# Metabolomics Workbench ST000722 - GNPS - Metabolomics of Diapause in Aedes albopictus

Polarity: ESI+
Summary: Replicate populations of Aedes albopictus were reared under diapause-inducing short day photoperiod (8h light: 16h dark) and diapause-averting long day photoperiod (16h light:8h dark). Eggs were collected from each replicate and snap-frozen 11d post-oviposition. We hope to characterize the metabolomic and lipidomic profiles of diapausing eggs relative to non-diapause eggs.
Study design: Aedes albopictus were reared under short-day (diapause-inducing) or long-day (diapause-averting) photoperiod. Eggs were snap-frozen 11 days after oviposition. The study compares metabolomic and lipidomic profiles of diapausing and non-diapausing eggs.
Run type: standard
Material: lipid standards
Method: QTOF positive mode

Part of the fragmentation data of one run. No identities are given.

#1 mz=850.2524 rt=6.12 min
strong (>30%): 355.070 371.101 429.089 445.120 815.214 850.249
medium (5-30%): 223.064 266.999 281.052 297.083 341.018 415.037 503.107 519.138 577.126
weak (<5%): 207.032 221.084 463.131

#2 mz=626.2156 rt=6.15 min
strong (>30%): 355.071 371.101 445.121 626.216
medium (5-30%): 223.063 267.001 281.052 297.084 341.021 429.089 519.144
weak (<5%): 207.032

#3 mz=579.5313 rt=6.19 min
strong (>30%): 301.141 579.536

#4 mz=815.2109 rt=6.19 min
strong (>30%): 355.070 815.221
medium (5-30%): 221.087 281.054 341.019 429.100 503.119 577.146 728.483
weak (<5%): 207.035 503.086 799.187 799.207

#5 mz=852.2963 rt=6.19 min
strong (>30%): 355.071 356.072 357.069 371.102 372.103 373.101 429.090 431.088 445.121 447.119 817.214
medium (5-30%): 221.085 223.064 267.000 268.000 268.996 281.051 282.052 283.050 297.082 298.084 299.081 341.019 342.020 343.016 430.090 446.120 503.110 504.108 505.107 519.139 520.142 521.137 579.125 801.182
weak (<5%): 207.032

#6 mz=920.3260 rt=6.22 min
strong (>30%): 920.327
medium (5-30%): 88.113
weak (<5%): 86.074 88.082 197.074 281.060 355.072 429.091 554.226 579.547 596.975 597.001 659.000 716.470 735.068 747.052 747.072 747.104 824.446 824.464 860.410 885.237 885.261 885.305

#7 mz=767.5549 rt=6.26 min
strong (>30%): 580.538 582.542 767.550
medium (5-30%): 579.532 581.540

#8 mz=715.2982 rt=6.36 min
strong (>30%): 149.021 489.048 607.139
medium (5-30%): 59.060 59.069

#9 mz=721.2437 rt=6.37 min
strong (>30%): 184.074 186.077 721.251
medium (5-30%): 59.062 185.078 187.079 664.535 717.571 718.602
weak (<5%): 665.511 703.592

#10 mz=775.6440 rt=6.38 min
strong (>30%): 717.593
medium (5-30%): 184.074 775.644

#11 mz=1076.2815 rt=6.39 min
strong (>30%): 1076.293
medium (5-30%): 355.075 357.071 371.104 372.104 429.095 445.110 446.120 447.119
weak (<5%): 267.000 281.055 283.056 297.081 341.017 356.079 357.041 373.099 373.116 431.087 446.138 505.103 519.160 520.119 520.143 521.120 563.073 595.150 653.125 669.156 671.149 717.584 739.583 739.610 740.576 1023.234

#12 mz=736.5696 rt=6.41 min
strong (>30%): 736.560
medium (5-30%): 534.524
weak (<5%): 294.286 469.801 516.508 516.530 535.543 551.498 579.541 611.258 666.452 696.451 701.581 707.026 707.533

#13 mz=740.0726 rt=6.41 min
strong (>30%): 556.508 557.510 680.498 681.503
medium (5-30%): 740.071

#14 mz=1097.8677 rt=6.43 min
strong (>30%): 739.572 1097.863
medium (5-30%): 680.502 740.574
weak (<5%): 556.517

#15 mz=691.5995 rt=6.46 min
strong (>30%): 301.141 413.267 691.597
medium (5-30%): 88.113

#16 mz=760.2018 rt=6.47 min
strong (>30%): 355.070 371.102 760.201
medium (5-30%): 223.063 266.999 281.051 341.019 429.089 445.118
weak (<5%): 297.082 373.082

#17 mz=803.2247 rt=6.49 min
strong (>30%): 413.267 803.229
medium (5-30%): 59.063 716.466

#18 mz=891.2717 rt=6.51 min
strong (>30%): 891.280
medium (5-30%): 717.590
weak (<5%): 59.063 184.074 614.524 680.494 681.497 739.570 740.564 824.570 831.468 831.509 831.551 859.992 860.470 860.973 861.006 861.483

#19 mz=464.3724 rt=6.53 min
strong (>30%): 74.097 464.367
medium (5-30%): 149.020 343.009 447.107
weak (<5%): 132.141 171.138 186.167 341.010 342.018 343.031 354.374 431.099

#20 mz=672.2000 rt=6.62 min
strong (>30%): 207.070 221.086 281.051 326.974 327.031 341.019 341.055 355.069 393.302 415.026 415.044 429.091 475.030 489.082 509.449 547.032 563.096
medium (5-30%): 221.099 267.001 327.043 401.062 431.098 489.056 489.112 503.114 523.468 547.059 577.076 612.365 637.182
weak (<5%): 327.054

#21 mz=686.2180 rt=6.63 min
strong (>30%): 149.022 279.157 281.052 355.071 371.099 391.285 429.081
medium (5-30%): 167.033 205.084 207.034 223.060 266.993 297.079 326.980 341.014 400.991 408.306 445.117 445.138 503.096 523.480 563.074 579.108 579.123 601.448
weak (<5%): 147.068 415.033 431.083 475.003

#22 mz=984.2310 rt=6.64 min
strong (>30%): 984.239
medium (5-30%): 281.051 341.021 355.074 371.102 429.088 445.119 489.056 579.109 949.192
weak (<5%): 221.086 223.065 266.999 297.082 326.967 415.034 431.071 475.004 503.115 505.082 519.146 521.130 563.085 637.054 637.091 637.109 653.097 653.127 711.101 711.131 727.141 801.150 924.406 924.487 933.151 949.234

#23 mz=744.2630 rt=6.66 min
strong (>30%): 429.087 744.259
medium (5-30%): 267.001 281.050 341.018 355.068 371.102 445.116 667.174
weak (<5%): 221.082 223.066 297.080 489.053 651.150

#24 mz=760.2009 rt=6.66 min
strong (>30%): 355.070 371.101 760.201
medium (5-30%): 223.062 281.051 341.020 429.088 445.120
weak (<5%): 207.032 267.000 297.083

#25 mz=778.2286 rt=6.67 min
strong (>30%): 778.227
medium (5-30%): 281.049 341.016 355.070 371.101 429.087 445.119
weak (<5%): 223.062 267.000 297.083 357.073 373.099 519.137 593.528 743.651

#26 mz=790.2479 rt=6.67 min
strong (>30%): 790.245
medium (5-30%): 281.047 341.020 355.070 371.103 429.089 445.116 503.097 741.189
weak (<5%): 223.058 237.078 237.090 266.999 297.080 401.013 503.123 519.136 519.176 533.142 741.215 755.188

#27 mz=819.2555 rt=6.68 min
strong (>30%): 819.268
medium (5-30%): 59.065 721.493 759.074 783.055

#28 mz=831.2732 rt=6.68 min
strong (>30%): 831.268
medium (5-30%): 88.113 484.359
weak (<5%): 59.063 89.069 399.246 400.229 441.292 483.359 483.378 654.476 744.429

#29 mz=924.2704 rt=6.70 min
strong (>30%): 355.069 371.101 429.088 445.119 889.232 924.269
medium (5-30%): 221.084 223.063 266.999 281.051 297.082 341.018 415.038 503.107 519.138 651.144
weak (<5%): 207.032 577.125 873.200

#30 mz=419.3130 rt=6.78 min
strong (>30%): 149.023 275.159
medium (5-30%): 57.073 71.088 85.100 127.153 293.170 402.330

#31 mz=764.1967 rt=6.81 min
strong (>30%): 579.534 764.200
medium (5-30%): 357.069 371.103 372.103 373.100 374.100 375.098
weak (<5%): 283.050 355.069 356.071 358.069 359.069 431.087

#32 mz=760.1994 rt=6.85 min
strong (>30%): 355.070 371.101 760.202
medium (5-30%): 223.064 281.051 429.091 445.121
weak (<5%): 207.032 266.999 297.083 341.020

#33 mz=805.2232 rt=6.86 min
strong (>30%): 805.230
medium (5-30%): 59.063 413.268 414.277 415.268
weak (<5%): 341.013 356.060 416.054 430.097

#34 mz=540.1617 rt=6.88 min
strong (>30%): 540.163
medium (5-30%): 281.051 282.052 283.049 284.049 285.049 419.032 507.105 523.137
weak (<5%): 147.066 148.067 149.062 223.081 225.063 267.016 328.963 329.965 330.966 343.018 344.016 345.015 417.039 418.037 506.105

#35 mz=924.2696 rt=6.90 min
strong (>30%): 924.270
medium (5-30%): 281.052 341.019 355.070 371.101 429.090 445.121 889.234
weak (<5%): 221.083 223.063 267.000 297.083 503.108 519.140 577.128 593.148 651.142

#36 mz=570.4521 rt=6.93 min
strong (>30%): 514.388 570.449
medium (5-30%): 513.370
weak (<5%): 535.532 553.484

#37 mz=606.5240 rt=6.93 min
strong (>30%): 59.063 588.449 588.560
medium (5-30%): 109.097

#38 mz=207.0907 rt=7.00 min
strong (>30%): 79.055 151.025 165.962
medium (5-30%): 80.949 133.084

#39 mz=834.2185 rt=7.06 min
strong (>30%): 834.223
medium (5-30%): 281.052 341.020 355.069 371.103 429.089 445.121
weak (<5%): 223.064 267.001 297.084 447.102 503.108 519.140

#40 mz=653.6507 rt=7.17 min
strong (>30%): 102.128 534.526 653.655
medium (5-30%): 264.268 265.272 535.526 536.531 552.528 552.550
weak (<5%): 282.279 334.242 504.508 554.526 554.557
